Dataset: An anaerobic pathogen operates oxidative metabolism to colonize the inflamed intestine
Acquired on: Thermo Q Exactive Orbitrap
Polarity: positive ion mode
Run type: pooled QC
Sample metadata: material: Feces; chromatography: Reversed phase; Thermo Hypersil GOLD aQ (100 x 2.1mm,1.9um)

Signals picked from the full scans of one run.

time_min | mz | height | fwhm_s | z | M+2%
8.33 | 720.897 | 4.0e5 | 6 | - | -
8.36 | 706.330 | 7.5e5 | 7 | 2 | -
8.36 | 565.603 | 7.3e5 | 6 | - | -
8.36 | 303.155 | 5.0e5 | 6 | - | -
8.36 | 208.097 | 4.4e5 | 4 | - | -
8.36 | 342.239 | 4.4e5 | 9 | - | -
8.36 | 333.123 | 3.7e5 | 6 | - | -
8.38 | 332.218 | 1.8e6 | 4 | - | -
8.38 | 292.202 | 9.6e5 | 9 | - | -
8.38 | 147.044 | 9.3e5 | 9 | - | -
8.38 | 697.816 | 7.7e5 | 7 | 2 | -
8.38 | 360.213 | 6.4e5 | 6 | - | -
8.41 | 83.061 | 7.3e5 | 15 | - | -
8.41 | 87.081 | 3.9e5 | 58 | - | -
8.41 | 125.986 | 3.7e5 | 196 | - | -
8.41 | 217.107 | 3.7e5 | 6 | - | -
8.41 | 496.244 | 3.2e5 | 5 | - | -
8.43 | 271.060 | 1.9e6 | 5 | - | -
8.43 | 910.442 | 1.6e6 | 5 | 2 | -
8.43 | 456.476 | 1.4e6 | 5 | - | -
8.43 | 323.160 | 9.5e5 | 8 | 1 | -
8.43 | 491.737 | 6.5e5 | 5 | - | -
8.46 | 118.086 | 2.0e6 | 9 | - | -
8.46 | 98.512 | 4.1e5 | 82 | - | -
8.48 | 439.186 | 8.4e5 | 6 | - | -
8.48 | 318.181 | 7.8e5 | 6 | - | -
8.48 | 373.245 | 6.9e5 | 6 | - | -
8.48 | 344.254 | 6.5e5 | 5 | - | -
8.48 | 588.303 | 3.1e5 | 6 | 1 | -
8.51 | 423.189 | 2.6e6 | 6 | 1 | -
8.51 | 235.108 | 2.4e6 | 6 | - | -
8.51 | 441.182 | 2.2e6 | 9 | - | -
8.51 | 302.208 | 1.2e6 | 4 | - | -
8.51 | 316.223 | 7.5e5 | 4 | - | -
8.51 | 565.155 | 4.2e5 | 6 | - | -
8.51 | 80.050 | 3.8e5 | 23 | - | -
8.53 | 465.270 | 3.7e5 | 6 | - | -
8.56 | 109.101 | 3.5e5 | 6 | - | -
8.56 | 443.287 | 3.1e5 | 6 | - | -
8.58 | 291.098 | 2.2e6 | 6 | - | -
8.61 | 380.218 | 6.8e5 | 5 | - | -
8.64 | 403.255 | 2.2e6 | 6 | - | -
8.64 | 520.281 | 1.4e6 | 6 | - | -
8.64 | 425.237 | 4.5e5 | 6 | - | -
8.66 | 397.179 | 1.1e6 | 6 | - | -
8.69 | 521.149 | 1.7e6 | 6 | - | -
8.69 | 206.081 | 4.2e5 | 6 | - | -
8.69 | 360.213 | 4.1e5 | 11 | - | -
8.71 | 83.061 | 7.0e5 | 18 | - | -
8.71 | 558.296 | 7.0e5 | 6 | - | -
8.71 | 771.213 | 4.3e5 | 5 | - | -
8.74 | 361.216 | 2.3e6 | 6 | 1 | -
8.74 | 453.234 | 9.7e5 | 6 | 1 | -
8.74 | 475.217 | 5.0e5 | 6 | - | -
8.74 | 81.521 | 3.6e5 | 50 | - | -
8.74 | 80.050 | 3.4e5 | 38 | - | -
8.76 | 433.113 | 8.4e5 | 6 | 1 | -
8.76 | 438.238 | 4.7e5 | 6 | - | -
8.79 | 224.038 | 1.4e6 | 6 | - | -
8.79 | 468.213 | 3.6e5 | 6 | 1 | -
8.82 | 118.086 | 1.9e6 | 8 | - | -
8.82 | 232.097 | 1.5e6 | 6 | 1 | -
8.82 | 344.254 | 8.8e5 | 6 | 1 | -
8.82 | 500.924 | 6.9e5 | 6 | 3 | -
8.82 | 764.929 | 5.1e5 | 4 | - | -
8.82 | 750.883 | 3.8e5 | 6 | 2 | -
8.84 | 545.300 | 4.2e5 | 8 | - | -
8.87 | 498.260 | 7.1e5 | 4 | - | -
8.89 | 614.172 | 7.6e5 | 6 | 1 | -
8.89 | 771.213 | 7.1e5 | 6 | 1 | -
8.89 | 738.372 | 6.3e5 | 4 | 3 | -
8.89 | 207.065 | 4.0e5 | 6 | - | -
8.94 | 251.185 | 4.9e5 | 12 | 1 | -
8.94 | 600.343 | 3.7e5 | 5 | - | -
8.94 | 429.307 | 3.5e5 | 9 | - | -
8.94 | 522.291 | 3.1e5 | 6 | - | -
8.97 | 503.118 | 1.2e6 | 5 | - | -
8.97 | 182.190 | 8.0e5 | 6 | 1 | -
8.99 | 350.207 | 4.4e5 | 5 | - | -
8.99 | 631.334 | 3.6e5 | 5 | - | -
9.02 | 240.069 | 5.0e5 | 6 | - | -
9.02 | 207.065 | 3.6e5 | 6 | - | -
9.07 | 510.616 | 1.1e6 | 8 | 3 | -
9.07 | 83.061 | 7.3e5 | 15 | - | -
9.07 | 584.161 | 4.4e5 | 11 | 1 | -
9.07 | 765.419 | 3.3e5 | 6 | 2 | -
9.10 | 639.324 | 1.6e6 | 18 | 1 | 8
9.10 | 197.117 | 6.0e5 | 8 | - | -
9.10 | 344.254 | 5.6e5 | 8 | - | -
9.10 | 357.004 | 4.7e5 | 6 | - | -
9.12 | 239.139 | 2.7e6 | 5 | - | -
9.12 | 232.097 | 2.5e6 | 6 | 1 | -
9.12 | 472.769 | 2.5e6 | 6 | 2 | -
9.12 | 118.086 | 1.9e6 | 11 | - | -
9.12 | 385.220 | 5.7e5 | 6 | - | -
9.12 | 380.264 | 4.3e5 | 6 | 1 | -
9.12 | 309.206 | 3.5e5 | 6 | - | -
9.12 | 500.276 | 3.5e5 | 6 | - | -
9.12 | 546.328 | 3.2e5 | 6 | - | -
9.12 | 267.134 | 3.2e5 | 6 | - | -
9.17 | 443.161 | 7.8e5 | 5 | - | -
9.17 | 643.308 | 3.9e5 | 11 | - | -
9.17 | 87.081 | 3.8e5 | 22 | - | -
9.20 | 146.060 | 7.3e5 | 6 | - | -
9.20 | 656.182 | 3.3e5 | 6 | - | -
9.20 | 489.974 | 3.0e5 | 6 | 3 | -
9.20 | 207.065 | 3.0e5 | 6 | - | -
9.23 | 134.081 | 4.8e5 | 21 | - | -
9.23 | 609.145 | 4.0e5 | 7 | 1 | -
9.25 | 106.086 | 5.1e5 | 163 | - | -
9.25 | 447.092 | 4.9e5 | 4 | - | -
9.25 | 554.151 | 3.6e5 | 8 | - | -
9.28 | 285.076 | 1.2e6 | 4 | - | -
9.28 | 83.061 | 7.7e5 | 20 | - | -
9.28 | 177.055 | 3.8e5 | 7 | - | -
9.30 | 714.346 | 6.0e5 | 4 | - | -
9.30 | 366.202 | 4.4e5 | 7 | - | -
9.30 | 626.172 | 3.5e5 | 6 | - | -
9.30 | 467.250 | 3.5e5 | 4 | - | -
9.32 | 350.207 | 1.4e6 | 9 | - | -
9.35 | 652.360 | 6.6e5 | 6 | 3 | -
9.38 | 236.113 | 2.4e6 | 6 | 1 | -
9.38 | 118.086 | 2.0e6 | 14 | - | -
9.38 | 629.345 | 5.9e5 | 9 | - | -
9.38 | 159.065 | 5.8e5 | 6 | - | -
9.38 | 87.081 | 4.0e5 | 17 | - | -
9.40 | 564.598 | 8.9e5 | 6 | - | -
9.40 | 538.798 | 6.9e5 | 4 | - | -
9.40 | 90.526 | 4.9e5 | 14 | - | -
9.40 | 378.239 | 4.5e5 | 8 | 1 | -
9.40 | 496.276 | 3.2e5 | 6 | - | -
9.43 | 336.192 | 5.6e5 | 4 | - | -
9.43 | 530.278 | 4.9e5 | 4 | - | -
9.43 | 579.134 | 3.1e5 | 4 | 1 | -
9.45 | 385.212 | 2.5e6 | 6 | - | -
9.45 | 80.050 | 3.5e5 | 12 | - | -
9.45 | 562.320 | 3.2e5 | 6 | 2 | -
9.48 | 180.160 | 6.8e5 | 27 | 1 | -
9.48 | 242.139 | 6.1e5 | 6 | - | -
9.48 | 325.176 | 3.5e5 | 6 | - | -
9.50 | 81.521 | 3.5e5 | 21 | - | -
9.53 | 594.656 | 1.8e6 | 6 | 3 | -
9.53 | 366.155 | 1.0e6 | 6 | - | -
9.53 | 80.050 | 3.7e5 | 16 | - | -
9.55 | 477.271 | 2.1e6 | 12 | 1 | 5
9.55 | 499.253 | 5.4e5 | 14 | 1 | -
9.58 | 403.102 | 1.4e6 | 6 | - | -
9.58 | 241.144 | 5.5e5 | 7 | - | -
9.58 | 151.075 | 3.5e5 | 7 | - | -
9.60 | 118.086 | 2.0e6 | 21 | - | -
9.60 | 686.378 | 5.9e5 | 4 | - | -
9.60 | 90.526 | 4.6e5 | 6 | - | -
9.65 | 181.086 | 1.0e6 | 6 | - | -
9.68 | 243.088 | 1.7e6 | 5 | - | -
9.68 | 273.076 | 5.1e5 | 6 | - | -
9.68 | 470.265 | 3.3e5 | 6 | - | -
9.70 | 465.234 | 9.4e5 | 6 | - | -
9.70 | 634.674 | 4.7e5 | 6 | 3 | -
9.70 | 487.216 | 4.6e5 | 6 | - | -
9.73 | 435.156 | 2.1e6 | 4 | - | -
9.73 | 283.111 | 1.2e6 | 4 | - | -
9.73 | 234.149 | 8.8e5 | 6 | 1 | -
9.73 | 680.350 | 3.7e5 | 6 | - | -
9.78 | 225.112 | 4.0e5 | 6 | - | -
9.78 | 207.102 | 3.9e5 | 4 | - | -
9.78 | 260.149 | 3.4e5 | 6 | - | -
9.80 | 358.270 | 3.7e5 | 9 | - | -
9.83 | 273.170 | 4.1e5 | 6 | - | -
9.85 | 513.299 | 2.2e6 | 6 | - | -
9.85 | 98.512 | 4.0e5 | 150 | - | -
9.85 | 80.050 | 3.8e5 | 11 | - | -
9.85 | 321.144 | 3.7e5 | 6 | - | -
9.88 | 118.086 | 2.1e6 | 12 | - | -
9.88 | 87.081 | 4.0e5 | 28 | - | -
9.90 | 484.281 | 1.7e6 | 6 | - | -
9.90 | 536.290 | 5.9e5 | 6 | - | -
9.90 | 457.233 | 3.3e5 | 6 | 1 | -
9.93 | 467.250 | 1.3e6 | 6 | - | -
9.95 | 311.146 | 2.1e6 | 6 | 1 | -
9.95 | 289.164 | 1.8e6 | 6 | 1 | -
9.95 | 306.191 | 1.7e6 | 6 | - | -
9.95 | 507.113 | 4.5e5 | 6 | - | -
9.95 | 239.139 | 4.1e5 | 6 | - | -
9.98 | 521.806 | 1.2e6 | 6 | - | -
9.98 | 459.128 | 1.2e6 | 4 | - | -
9.98 | 534.305 | 6.6e5 | 4 | - | -
9.98 | 520.311 | 5.7e5 | 6 | 2 | -
10.00 | 206.081 | 7.5e5 | 6 | - | -
10.00 | 549.292 | 6.4e5 | 21 | 1 | 10
10.00 | 643.822 | 4.6e5 | 5 | - | -
10.00 | 81.521 | 3.1e5 | 30 | - | -
10.03 | 118.086 | 2.1e6 | 9 | - | -
10.03 | 587.828 | 9.1e5 | 6 | 2 | -
10.03 | 83.061 | 8.3e5 | 36 | - | -
10.03 | 293.042 | 6.2e5 | 6 | - | -
10.05 | 700.356 | 4.6e5 | 5 | - | -
10.05 | 618.823 | 3.8e5 | 5 | - | -
10.10 | 134.081 | 4.8e5 | 20 | - | -
10.12 | 901.412 | 8.3e5 | 6 | 1 | -
10.12 | 451.210 | 4.9e5 | 6 | - | -
10.12 | 895.949 | 4.6e5 | 6 | 2 | -
10.12 | 495.293 | 3.0e5 | 4 | 2 | -
10.15 | 370.222 | 4.9e5 | 5 | 1 | -
10.17 | 689.373 | 1.0e6 | 3 | 3 | -
10.17 | 608.825 | 6.8e5 | 3 | 2 | -
10.17 | 489.139 | 5.6e5 | 5 | - | -
10.17 | 656.182 | 3.2e5 | 6 | - | -
10.18 | 118.086 | 1.9e6 | 5 | - | -
10.18 | 549.321 | 1.6e6 | 5 | 1 | -
10.18 | 83.061 | 8.1e5 | 11 | - | -
10.18 | 87.081 | 3.9e5 | 4 | - | -
10.18 | 382.209 | 3.1e5 | 5 | - | -
10.22 | 707.372 | 3.3e5 | 4 | 2 | -
10.23 | 437.171 | 8.3e5 | 4 | 1 | -
10.25 | 396.171 | 1.7e6 | 4 | - | -
10.25 | 702.886 | 3.4e5 | 4 | 2 | -
10.26 | 118.086 | 2.1e6 | 8 | - | -
10.26 | 519.114 | 1.5e6 | 4 | 1 | 6
10.26 | 352.150 | 3.4e5 | 5 | - | -
10.26 | 435.165 | 3.0e5 | 5 | 1 | -
10.29 | 324.217 | 1.1e6 | 4 | 1 | -
10.29 | 609.251 | 7.1e5 | 4 | 1 | -
10.30 | 655.377 | 3.5e5 | 5 | - | -
10.30 | 640.061 | 3.1e5 | 7 | - | -
10.32 | 656.182 | 3.6e5 | 8 | 1 | -
10.35 | 616.819 | 7.9e5 | 6 | - | -
10.37 | 229.144 | 3.5e5 | 6 | - | -
10.37 | 211.133 | 3.4e5 | 6 | - | -
10.40 | 659.369 | 6.7e5 | 6 | - | -
10.42 | 763.400 | 1.4e6 | 4 | 2 | -
10.42 | 610.920 | 6.8e5 | 4 | - | -
10.45 | 106.086 | 4.9e5 | 38 | - | -
10.45 | 281.150 | 3.2e5 | 6 | - | -
10.49 | 471.281 | 6.8e5 | 6 | 1 | -
10.49 | 477.271 | 4.2e5 | 6 | 1 | -
10.52 | 642.277 | 1.5e6 | 6 | 1 | -
10.52 | 245.138 | 1.4e6 | 6 | 1 | -
10.52 | 171.149 | 1.1e6 | 7 | 1 | -
10.52 | 209.117 | 6.9e5 | 6 | - | -
10.52 | 626.171 | 6.6e5 | 6 | 1 | -
10.52 | 169.086 | 6.2e5 | 6 | - | -
10.52 | 290.196 | 4.4e5 | 6 | - | -
10.52 | 181.122 | 4.2e5 | 6 | - | -
10.52 | 755.405 | 3.6e5 | 6 | - | -
10.55 | 642.869 | 1.5e6 | 6 | 2 | -
10.55 | 83.061 | 9.5e5 | 47 | 1 | -
10.55 | 368.043 | 6.3e5 | 6 | - | -
10.55 | 372.999 | 3.1e5 | 6 | - | -
10.57 | 736.374 | 5.8e5 | 4 | 2 | -
10.57 | 572.234 | 3.4e5 | 6 | - | -
10.59 | 271.060 | 2.5e6 | 6 | 1 | -
10.59 | 118.086 | 2.1e6 | 24 | - | -
10.59 | 611.266 | 1.3e6 | 6 | 1 | -
10.59 | 788.430 | 1.2e6 | 6 | - | -
10.59 | 425.187 | 4.5e5 | 6 | - | -
10.59 | 511.254 | 4.5e5 | 8 | 1 | -
10.62 | 532.294 | 8.2e5 | 6 | 1 | -
10.62 | 545.319 | 5.0e5 | 5 | 1 | -
10.65 | 260.149 | 1.6e6 | 6 | - | -
10.65 | 596.161 | 3.2e5 | 8 | 1 | -
10.67 | 80.050 | 4.2e5 | 27 | - | -
10.70 | 371.161 | 5.7e5 | 5 | - | -
10.70 | 219.116 | 5.6e5 | 5 | - | -
10.70 | 475.124 | 3.8e5 | 6 | - | -
10.70 | 659.326 | 3.1e5 | 8 | - | -
10.72 | 349.179 | 1.5e6 | 5 | 1 | -
10.72 | 255.065 | 7.8e5 | 5 | - | -
10.72 | 400.269 | 3.1e5 | 5 | - | -
10.75 | 486.321 | 6.0e5 | 3 | 1 | -
10.76 | 362.253 | 4.1e5 | 8 | - | -
10.76 | 349.258 | 3.1e5 | 5 | - | -
10.81 | 724.373 | 2.5e6 | 4 | 2 | -
10.81 | 965.161 | 1.6e6 | 4 | 3 | -
10.81 | 724.122 | 1.5e6 | 4 | 2 | -
10.81 | 325.150 | 9.2e5 | 4 | 1 | 4
10.81 | 740.905 | 8.2e5 | 4 | - | -
10.81 | 740.655 | 8.1e5 | 4 | 2 | -
10.81 | 443.217 | 7.2e5 | 4 | 1 | -
10.81 | 664.827 | 6.1e5 | 5 | 2 | -
10.81 | 740.404 | 5.0e5 | 5 | 1 | -
10.81 | 205.071 | 4.6e5 | 4 | - | -
10.81 | 411.191 | 3.3e5 | 5 | 1 | -
10.84 | 651.360 | 1.2e6 | 12 | 1 | 9
10.86 | 695.378 | 7.1e5 | 5 | 1 | 12
10.86 | 273.181 | 4.1e5 | 5 | - | -
10.87 | 448.171 | 4.3e5 | 5 | - | -
10.87 | 292.212 | 3.0e5 | 5 | - | -
10.89 | 381.181 | 5.7e5 | 5 | - | -
10.92 | 260.149 | 1.1e6 | 6 | - | -
10.92 | 675.392 | 5.6e5 | 5 | - | -
10.92 | 265.105 | 5.4e5 | 6 | - | -
10.92 | 225.112 | 4.8e5 | 6 | - | -
10.92 | 207.102 | 3.8e5 | 8 | - | -
10.95 | 118.086 | 2.2e6 | 16 | - | -
10.95 | 362.254 | 5.2e5 | 7 | 1 | -
10.99 | 613.282 | 8.3e5 | 5 | - | -
10.99 | 457.338 | 3.2e5 | 5 | 1 | -
11.02 | 727.886 | 3.8e5 | 4 | 2 | -
11.02 | 319.165 | 1.4e6 | 5 | 1 | -
11.02 | 106.086 | 5.1e5 | 11 | - | -
11.02 | 623.827 | 4.3e5 | 4 | 2 | -
11.03 | 834.949 | 4.6e5 | 3 | 2 | -
11.05 | 546.042 | 4.9e5 | 2 | - | -
11.05 | 796.909 | 3.1e5 | 2 | 2 | -
11.06 | 118.086 | 2.4e6 | 31 | - | -
11.06 | 90.526 | 6.2e5 | 92 | - | -
11.06 | 789.450 | 5.9e5 | 4 | 1 | -
11.06 | 87.081 | 5.2e5 | 57 | - | -
11.06 | 354.191 | 4.7e5 | 4 | - | -
11.06 | 80.050 | 4.3e5 | 17 | - | -
11.06 | 293.021 | 3.0e5 | 4 | - | -
11.08 | 106.086 | 7.1e5 | 11 | - | -
11.08 | 134.081 | 6.5e5 | 253 | - | -
11.08 | 74.096 | 4.6e5 | 143 | - | -
11.08 | 392.191 | 4.0e5 | 5 | - | -
11.08 | 367.209 | 3.7e5 | 6 | - | -
11.10 | 262.165 | 1.3e6 | 6 | - | -
11.10 | 218.211 | 7.8e5 | 6 | - | -
11.10 | 549.320 | 7.8e5 | 6 | 1 | -
11.10 | 81.521 | 4.7e5 | 32 | - | -
11.10 | 227.128 | 4.0e5 | 6 | - | -
11.10 | 514.283 | 3.8e5 | 9 | - | -
11.10 | 267.120 | 3.6e5 | 4 | - | -
11.10 | 496.273 | 3.3e5 | 6 | - | -
11.13 | 531.310 | 2.7e6 | 4 | 1 | -
11.13 | 616.222 | 1.4e6 | 4 | 1 | -
11.13 | 594.240 | 1.3e6 | 4 | - | -
11.13 | 83.061 | 1.2e6 | 28 | - | -
11.13 | 628.294 | 1.2e6 | 4 | - | -
11.13 | 520.277 | 4.5e5 | 6 | - | -
11.13 | 309.206 | 4.3e5 | 9 | 1 | -
11.15 | 317.149 | 6.0e5 | 4 | - | -
11.15 | 606.317 | 5.3e5 | 9 | 1 | -
11.18 | 433.173 | 8.6e5 | 4 | - | -
11.20 | 712.372 | 1.2e6 | 5 | - | -
11.23 | 260.149 | 1.4e6 | 6 | 1 | -
11.23 | 489.307 | 8.3e5 | 12 | 1 | -
11.23 | 216.160 | 7.5e5 | 6 | - | -
11.23 | 198.149 | 6.7e5 | 6 | - | -
11.25 | 349.258 | 1.1e6 | 5 | - | -
11.25 | 613.283 | 9.2e5 | 5 | 1 | -
11.25 | 434.181 | 7.7e5 | 5 | 1 | -
11.25 | 371.240 | 5.0e5 | 5 | - | -
11.30 | 287.055 | 1.0e6 | 6 | - | -
11.30 | 440.249 | 6.4e5 | 6 | 1 | -
11.33 | 106.086 | 5.7e5 | 17 | - | -
11.33 | 623.363 | 4.6e5 | 6 | - | -
11.33 | 80.050 | 4.5e5 | 21 | - | -
11.33 | 648.857 | 3.8e5 | 6 | 2 | -
11.35 | 464.146 | 1.7e6 | 4 | - | -
11.35 | 643.293 | 9.1e5 | 4 | - | -
11.35 | 533.326 | 8.3e5 | 4 | 1 | -
11.35 | 363.237 | 4.6e5 | 4 | - | -
11.38 | 991.455 | 2.2e6 | 4 | - | -
11.38 | 664.827 | 1.5e6 | 6 | 2 | -
11.38 | 450.223 | 3.6e5 | 6 | - | -
11.38 | 975.516 | 3.4e5 | 4 | - | -
11.40 | 486.322 | 5.3e5 | 6 | - | -
11.43 | 740.430 | 1.2e6 | 4 | - | -
11.48 | 319.165 | 1.1e6 | 6 | 1 | -
11.48 | 611.267 | 7.5e5 | 6 | 1 | -
11.50 | 307.058 | 7.1e5 | 4 | 1 | -
11.54 | 475.123 | 1.0e6 | 4 | - | -
11.54 | 468.307 | 5.4e5 | 4 | - | -
11.58 | 349.258 | 2.1e6 | 5 | - | -
11.58 | 516.299 | 8.3e5 | 6 | 1 | -
11.58 | 651.229 | 4.5e5 | 8 | 1 | -
11.60 | 618.238 | 2.5e6 | 9 | 1 | 14
11.60 | 596.256 | 2.4e6 | 7 | 1 | 7
11.60 | 927.932 | 1.8e6 | 6 | 2 | -
11.60 | 944.959 | 1.7e6 | 6 | 2 | -
11.60 | 919.419 | 1.5e6 | 6 | 2 | -
11.60 | 83.061 | 1.1e6 | 24 | - | -
11.60 | 153.317 | 6.8e5 | 8 | - | -
11.60 | 632.786 | 6.8e5 | 6 | 2 | -
11.60 | 462.266 | 6.7e5 | 8 | 1 | -
11.60 | 87.081 | 5.8e5 | 46 | - | -
11.60 | 70.032 | 5.6e5 | 6 | - | -
11.60 | 936.446 | 5.1e5 | 7 | 2 | -
11.60 | 515.315 | 4.3e5 | 9 | - | -
11.60 | 76.039 | 4.2e5 | 276 | - | -
11.60 | 440.249 | 3.6e5 | 6 | - | -
11.60 | 153.321 | 3.6e5 | 8 | - | -
11.60 | 621.795 | 3.5e5 | 6 | - | -
11.60 | 70.088 | 3.4e5 | 6 | - | -
11.63 | 480.278 | 1.8e6 | 9 | 1 | -
11.63 | 650.389 | 7.8e5 | 5 | - | -
11.65 | 635.265 | 4.1e5 | 9 | 1 | -
11.65 | 546.309 | 3.3e5 | 7 | - | -
11.65 | 538.281 | 3.0e5 | 11 | - | -
11.68 | 825.507 | 1.2e6 | 6 | - | -
11.68 | 234.206 | 4.9e5 | 6 | - | -
11.68 | 247.133 | 4.0e5 | 5 | - | -
11.70 | 321.181 | 1.9e6 | 5 | - | -
11.70 | 627.537 | 1.4e6 | 5 | - | -
11.70 | 784.169 | 1.3e6 | 5 | 2 | -
11.70 | 523.116 | 1.0e6 | 5 | - | -
11.70 | 523.283 | 8.8e5 | 5 | - | -
11.70 | 628.139 | 3.6e5 | 5 | - | -
11.70 | 362.254 | 3.3e5 | 14 | - | -
